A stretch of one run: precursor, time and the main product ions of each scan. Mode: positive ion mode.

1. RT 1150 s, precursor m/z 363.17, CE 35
over 50%: 345.08 | 20 to 50%: 317.14 | 5 to 20%: 354.05,331.12,327.08,319.17,307.18,299.16,259.14,248.98,231.03,221.22,193.13,115.14

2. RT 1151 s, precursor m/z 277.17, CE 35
over 50%: 260.19 | 5 to 20%: 259.34,235.12,218.20,217.20,115.03,114.04

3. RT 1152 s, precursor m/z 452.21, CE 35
over 50%: 434.35,389.24 | 20 to 50%: 443.40,442.74,416.96,416.09,408.20,405.98 | 5 to 20%: 436.40,433.74,398.80,392.16,387.56,209.08

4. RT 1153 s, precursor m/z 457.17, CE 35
over 50%: 413.31 | 5 to 20%: 439.22,371.36

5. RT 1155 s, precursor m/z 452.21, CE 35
over 50%: 434.41 | 20 to 50%: 443.33,442.70,435.22,433.66,416.70,406.04,389.23,371.23 | 5 to 20%: 428.92,392.14,387.93,379.02,290.07

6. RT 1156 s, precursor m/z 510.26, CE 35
over 50%: 209.19 | 20 to 50%: 474.97,456.91,438.97,421.03 | 5 to 20%: 492.41,474.19,467.24,403.17,377.15 | up to 5%: 491.19

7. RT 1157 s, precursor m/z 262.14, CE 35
over 50%: 206.07 | 5 to 20%: 218.13

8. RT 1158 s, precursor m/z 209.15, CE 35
over 50%: 167.18,151.10 | 20 to 50%: 191.11,121.11 | 5 to 20%: 173.10,163.26,153.14,149.12,131.12,109.12,83.05 | up to 5%: 165.20,133.15,107.05

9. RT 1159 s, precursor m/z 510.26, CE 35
over 50%: 209.17 | 20 to 50%: 474.89,456.96,438.96,421.01,377.12 | 5 to 20%: 492.33,491.28,477.25,467.25,378.15 | up to 5%: 493.27,403.31,167.27

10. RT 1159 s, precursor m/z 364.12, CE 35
over 50%: 311.13 | 20 to 50%: 328.96 | 5 to 20%: 328.20,293.07,207.16,189.11,123.10 | up to 5%: 266.23,147.05

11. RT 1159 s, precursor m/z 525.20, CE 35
over 50%: 493.25 | 20 to 50%: 492.33 | 5 to 20%: 354.13 | up to 5%: 461.20,353.18

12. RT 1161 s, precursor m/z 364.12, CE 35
over 50%: 328.92,311.09 | 5 to 20%: 330.03,312.20,293.04,207.10,189.02,147.15,123.02 | up to 5%: 135.01

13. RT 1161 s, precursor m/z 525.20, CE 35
over 50%: 493.24 | 20 to 50%: 492.40 | 5 to 20%: 354.11,353.08 | up to 5%: 461.17

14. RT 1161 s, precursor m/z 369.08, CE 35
over 50%: 325.21 | 5 to 20%: 283.20

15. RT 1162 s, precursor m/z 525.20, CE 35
over 50%: 494.16,493.19 | 20 to 50%: 354.17 | 5 to 20%: 355.23 | up to 5%: 462.14

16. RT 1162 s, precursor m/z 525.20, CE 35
over 50%: 495.18,494.32 | 20 to 50%: 355.13 | 5 to 20%: 493.52,354.06 | up to 5%: 463.26,393.22

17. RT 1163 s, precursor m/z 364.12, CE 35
over 50%: 328.97,311.06 | 5 to 20%: 312.18,293.04,207.03,189.13,147.08,122.96 | up to 5%: 330.01,135.02

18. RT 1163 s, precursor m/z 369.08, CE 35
over 50%: 325.13 | up to 5%: 283.09

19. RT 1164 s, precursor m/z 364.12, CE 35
over 50%: 312.11,311.12 | 20 to 50%: 330.01,329.19 | 5 to 20%: 347.17,328.36,294.15,293.04,266.07,249.08,208.15,207.12,124.07,122.99

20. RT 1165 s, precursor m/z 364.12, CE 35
over 50%: 328.98,311.10 | 5 to 20%: 328.25,312.14,293.17,207.16,189.03,147.09,123.03 | up to 5%: 266.09,248.18,135.14

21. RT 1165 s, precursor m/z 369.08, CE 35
over 50%: 325.19 | 5 to 20%: 283.25

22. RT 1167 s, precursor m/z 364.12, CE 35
over 50%: 328.89,311.07 | 5 to 20%: 293.13,207.16,123.05 | up to 5%: 266.18,265.08,189.08,147.04,135.02

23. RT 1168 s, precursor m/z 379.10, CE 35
over 50%: 361.16,217.07,209.18,185.08,171.09 | 20 to 50%: 360.19,347.20,346.24,131.13 | 5 to 20%: 369.51,333.15,289.29,208.25,207.29

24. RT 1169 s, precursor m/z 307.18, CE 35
over 50%: 290.18 | 5 to 20%: 265.16,248.22,247.23,177.09,115.05,114.08

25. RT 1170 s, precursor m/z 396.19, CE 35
over 50%: 351.15,188.98 | 20 to 50%: 379.03,378.21,377.20,364.16,363.16,355.08,171.17,113.09 | 5 to 20%: 386.34,372.94,350.23,333.12

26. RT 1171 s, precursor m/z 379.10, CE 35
over 50%: 361.22,347.23,217.04,209.25 | 20 to 50%: 360.39,346.17,185.10,171.17,131.03 | 5 to 20%: 333.25,315.31,225.16,223.11,207.10

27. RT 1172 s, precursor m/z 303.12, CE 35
over 50%: 285.08,141.06 | 20 to 50%: 162.94,144.96 | 5 to 20%: 284.47,267.13,249.06,207.13,183.23,181.14,140.08,127.06

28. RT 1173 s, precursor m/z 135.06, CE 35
over 50%: 88.97 | 5 to 20%: 116.94,107.03 | up to 5%: 88.11

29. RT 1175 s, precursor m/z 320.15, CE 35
over 50%: 303.09 | 20 to 50%: 302.11

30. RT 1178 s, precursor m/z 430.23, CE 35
over 50%: 412.75,295.06,280.92,250.91 | 20 to 50%: 280.28 | 5 to 20%: 411.89,386.29,276.85,259.15,214.99 | up to 5%: 385.24,294.28

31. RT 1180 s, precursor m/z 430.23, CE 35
over 50%: 412.73,294.98,280.87,250.93 | 5 to 20%: 411.47,385.28,369.20,280.04,276.89,259.02,215.16 | up to 5%: 387.31

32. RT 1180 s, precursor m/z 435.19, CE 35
over 50%: 303.26 | 5 to 20%: 417.09,391.27,309.02,227.09

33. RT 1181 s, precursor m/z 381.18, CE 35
over 50%: 362.95 | 20 to 50%: 345.16,249.10 | 5 to 20%: 372.23,349.16,348.24,335.01,327.13,317.11,315.01,308.15,207.16,198.15,173.08

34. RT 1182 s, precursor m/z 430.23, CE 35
over 50%: 412.85,295.02,280.91,250.91 | 20 to 50%: 280.12 | 5 to 20%: 412.19,411.41,394.15,385.33,369.24,367.14,277.18,258.94,215.13

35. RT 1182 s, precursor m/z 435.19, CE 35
over 50%: 303.22 | 20 to 50%: 416.95,309.09,272.94 | 5 to 20%: 418.01,391.18,373.38,310.14,308.43,273.97,227.19,165.01,164.10,128.94

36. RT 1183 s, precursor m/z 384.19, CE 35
over 50%: 366.76 | 5 to 20%: 365.45,334.80,317.04,249.09

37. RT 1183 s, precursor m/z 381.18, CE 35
over 50%: 363.23,362.63,345.18 | 20 to 50%: 349.15,308.28,249.05,207.08 | 5 to 20%: 372.40,371.57,364.06,350.23,335.26,259.16,198.18

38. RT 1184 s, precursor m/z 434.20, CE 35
over 50%: 308.96 | 20 to 50%: 417.01,272.84 | 5 to 20%: 416.39,398.76,303.21,288.14,254.72,164.99,164.09,128.95 | up to 5%: 389.16,371.01,147.11

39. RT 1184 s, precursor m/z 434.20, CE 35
over 50%: 416.99,309.03,303.29 | 20 to 50%: 417.89,310.11,272.96,254.89 | 5 to 20%: 399.19,289.09,273.97,249.08,165.07,164.04,129.10

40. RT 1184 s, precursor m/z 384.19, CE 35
over 50%: 366.87 | 5 to 20%: 366.25,365.46,334.99,316.99,249.09 | up to 5%: 339.18,267.01

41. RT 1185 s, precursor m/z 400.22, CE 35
over 50%: 294.98,250.92 | 20 to 50%: 382.69,259.01 | 5 to 20%: 381.29,346.66,277.11,240.99,216.94,163.05,144.96 | up to 5%: 250.26

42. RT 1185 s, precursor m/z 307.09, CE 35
over 50%: 289.10 | 5 to 20%: 261.12

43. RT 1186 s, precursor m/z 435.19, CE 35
over 50%: 416.87,308.95 | 20 to 50%: 272.88,249.06 | 5 to 20%: 417.84,416.24,399.11,381.29,310.16,255.08,164.99,164.07,151.14,128.94

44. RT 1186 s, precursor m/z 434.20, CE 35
over 50%: 416.78,308.93 | 20 to 50%: 272.98 | 5 to 20%: 389.16,372.18,371.26,303.30,288.04,254.93,227.25,209.25,163.99,146.99,129.03

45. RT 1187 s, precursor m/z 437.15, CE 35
over 50%: 419.08,317.09 | 20 to 50%: 401.11,383.18,341.14 | 5 to 20%: 391.03,371.09,365.18,323.15,299.13,281.15,275.23 | up to 5%: 353.15

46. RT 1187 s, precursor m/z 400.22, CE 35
over 50%: 294.94,250.95 | 20 to 50%: 258.98 | 5 to 20%: 382.87,382.20,381.47,355.15,346.69,277.02,241.06,216.89,162.99,145.01 | up to 5%: 390.62

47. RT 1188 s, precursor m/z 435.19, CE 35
over 50%: 416.95,303.23,248.96,209.17 | 20 to 50%: 425.99,399.22,391.17,389.09,372.35,310.02,309.02,273.16,227.20,150.99

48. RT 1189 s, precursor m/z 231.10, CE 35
over 50%: 213.09,130.99 | 20 to 50%: 82.99 | 5 to 20%: 127.05,103.09,85.02

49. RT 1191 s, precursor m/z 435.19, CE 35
over 50%: 209.12 | 20 to 50%: 227.13,210.23 | 5 to 20%: 425.57,417.25,416.56,391.25,389.24,303.14,228.19,191.12,173.11,167.12,151.15

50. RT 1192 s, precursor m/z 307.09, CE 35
over 50%: 289.12 | 20 to 50%: 261.12

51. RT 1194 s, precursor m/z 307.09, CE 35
over 50%: 289.10 | 20 to 50%: 261.13

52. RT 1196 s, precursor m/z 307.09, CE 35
over 50%: 289.08 | 20 to 50%: 261.07

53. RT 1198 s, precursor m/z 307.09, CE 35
over 50%: 289.11 | 20 to 50%: 261.08

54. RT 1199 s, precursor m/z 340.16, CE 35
over 50%: 304.92 | 20 to 50%: 231.04 | 5 to 20%: 287.14,248.95

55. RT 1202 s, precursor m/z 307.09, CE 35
over 50%: 289.07 | 20 to 50%: 261.10

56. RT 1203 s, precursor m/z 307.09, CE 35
over 50%: 289.07 | 20 to 50%: 261.12

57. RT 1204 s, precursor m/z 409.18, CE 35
over 50%: 365.32,346.14,345.17 | 20 to 50%: 391.29,377.16,364.00,203.14 | 5 to 20%: 400.02,390.64,381.08,363.04,247.20,229.04,185.14

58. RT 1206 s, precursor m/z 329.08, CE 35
over 50%: 285.14

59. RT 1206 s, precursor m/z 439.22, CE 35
over 50%: 362.19 | 20 to 50%: 421.21,361.14,191.15,173.16 | 5 to 20%: 403.07,394.16,393.13,305.11,155.14 | up to 5%: 395.18,377.30

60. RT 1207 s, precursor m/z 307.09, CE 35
over 50%: 289.08 | 20 to 50%: 290.08,261.11 | 5 to 20%: 262.13 | up to 5%: 175.12

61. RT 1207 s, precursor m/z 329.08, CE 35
over 50%: 285.14

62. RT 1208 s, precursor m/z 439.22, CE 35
over 50%: 421.08,362.19,173.19 | 20 to 50%: 403.07,361.37,191.16,155.12 | 5 to 20%: 407.14,395.23,394.11,393.21,385.28,341.33,305.17

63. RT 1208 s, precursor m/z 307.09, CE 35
over 50%: 290.09 | 20 to 50%: 262.28 | up to 5%: 261.64

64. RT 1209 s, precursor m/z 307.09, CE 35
over 50%: 289.04 | 20 to 50%: 290.09,261.09 | 5 to 20%: 262.09 | up to 5%: 175.14

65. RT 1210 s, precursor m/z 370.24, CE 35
over 50%: 268.97 | 20 to 50%: 163.03,107.10 | 5 to 20%: 361.23,360.51,352.20,346.90,329.18,325.02,208.22,207.18,162.34 | up to 5%: 282.30,218.80

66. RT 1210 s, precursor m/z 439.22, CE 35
over 50%: 421.08,362.30,191.09,173.20 | 20 to 50%: 403.14,155.10 | 5 to 20%: 429.48,407.21,402.48,395.36,394.11,393.04,377.26,361.33

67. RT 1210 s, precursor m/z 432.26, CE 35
over 50%: 415.24,207.14 | 20 to 50%: 387.10,224.99 | 5 to 20%: 386.47,368.98,368.23,189.20

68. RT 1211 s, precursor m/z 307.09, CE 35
over 50%: 289.09 | 20 to 50%: 261.07

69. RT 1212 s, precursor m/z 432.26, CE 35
over 50%: 415.30,386.90,225.00,207.08 | 20 to 50%: 368.87 | 5 to 20%: 414.38,351.24,189.28,149.18

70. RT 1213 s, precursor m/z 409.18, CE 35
over 50%: 391.30,377.19,363.12,247.10,185.11 | 20 to 50%: 400.38,393.16,379.39,365.23,364.15,346.26,203.18 | 5 to 20%: 399.39,373.25

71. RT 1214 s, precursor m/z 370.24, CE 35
over 50%: 360.99,269.10,162.89 | 20 to 50%: 352.17,107.12 | 5 to 20%: 354.22,352.90,351.38,338.21,324.88,268.30,248.99,218.56,208.23

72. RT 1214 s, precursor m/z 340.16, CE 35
over 50%: 248.98 | 20 to 50%: 322.71 | 5 to 20%: 304.87,230.98

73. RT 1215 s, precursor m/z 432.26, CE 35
over 50%: 415.29,386.91,224.91,207.15 | 20 to 50%: 369.13 | 5 to 20%: 422.82,414.23,368.27,351.23,189.22,149.07 | up to 5%: 400.32,388.22

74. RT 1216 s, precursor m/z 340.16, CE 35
over 50%: 248.96 | 20 to 50%: 322.75 | 5 to 20%: 231.06

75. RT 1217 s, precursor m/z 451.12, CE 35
over 50%: 433.27 | 20 to 50%: 432.14,419.07,415.12,289.11 | 5 to 20%: 442.24,441.61,434.76,429.68,407.35,405.21,365.30,333.30,331.11

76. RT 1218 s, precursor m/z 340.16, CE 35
over 50%: 249.01 | 20 to 50%: 322.74 | 5 to 20%: 321.27,231.05

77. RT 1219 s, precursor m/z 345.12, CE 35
over 50%: 301.21 | 20 to 50%: 271.19,259.25,241.11 | 5 to 20%: 327.23,326.50,283.18,229.09,227.21,223.10,206.13 | up to 5%: 336.08,299.14

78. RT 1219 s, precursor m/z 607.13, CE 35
over 50%: 255.09 | 5 to 20%: 431.15

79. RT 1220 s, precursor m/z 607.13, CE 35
over 50%: 255.14 | 5 to 20%: 431.13,256.14

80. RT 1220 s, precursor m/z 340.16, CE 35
over 50%: 248.95 | 20 to 50%: 322.68 | 5 to 20%: 231.06

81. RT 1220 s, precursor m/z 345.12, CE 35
over 50%: 301.30 | 20 to 50%: 271.08,259.15,241.12 | 5 to 20%: 327.26,326.65,300.69,283.28,228.98,227.19,206.28

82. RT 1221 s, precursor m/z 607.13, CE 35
over 50%: 255.21 | 5 to 20%: 431.13,256.20

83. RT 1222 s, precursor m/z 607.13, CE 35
over 50%: 255.11 | 5 to 20%: 431.17,256.15

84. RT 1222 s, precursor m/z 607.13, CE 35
over 50%: 255.21 | 5 to 20%: 431.20,256.19

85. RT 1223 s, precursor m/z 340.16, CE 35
over 50%: 249.00 | 20 to 50%: 322.79 | 5 to 20%: 231.02

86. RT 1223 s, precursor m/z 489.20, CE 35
over 50%: 471.29 | 20 to 50%: 241.14 | 5 to 20%: 309.16,223.15

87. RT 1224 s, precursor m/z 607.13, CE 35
over 50%: 255.18 | 5 to 20%: 431.13,256.17

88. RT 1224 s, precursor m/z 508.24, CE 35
over 50%: 490.05,455.17,437.25,207.12,191.14 | 20 to 50%: 419.28 | 5 to 20%: 473.16,454.46,436.51,401.02,249.15,225.20,189.19,173.16

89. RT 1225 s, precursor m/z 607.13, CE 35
over 50%: 255.24 | 5 to 20%: 431.14,256.17

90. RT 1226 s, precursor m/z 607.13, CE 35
over 50%: 255.12 | 5 to 20%: 431.25

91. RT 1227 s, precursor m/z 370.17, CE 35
over 50%: 352.75,335.25 | 5 to 20%: 351.72,325.16,177.18

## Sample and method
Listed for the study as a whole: Medicago truncatula, blank sample
MS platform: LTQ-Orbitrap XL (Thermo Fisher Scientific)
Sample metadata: cultivar: Jemalong A17; organism: Medicago truncatula; tissue: shoot
Title: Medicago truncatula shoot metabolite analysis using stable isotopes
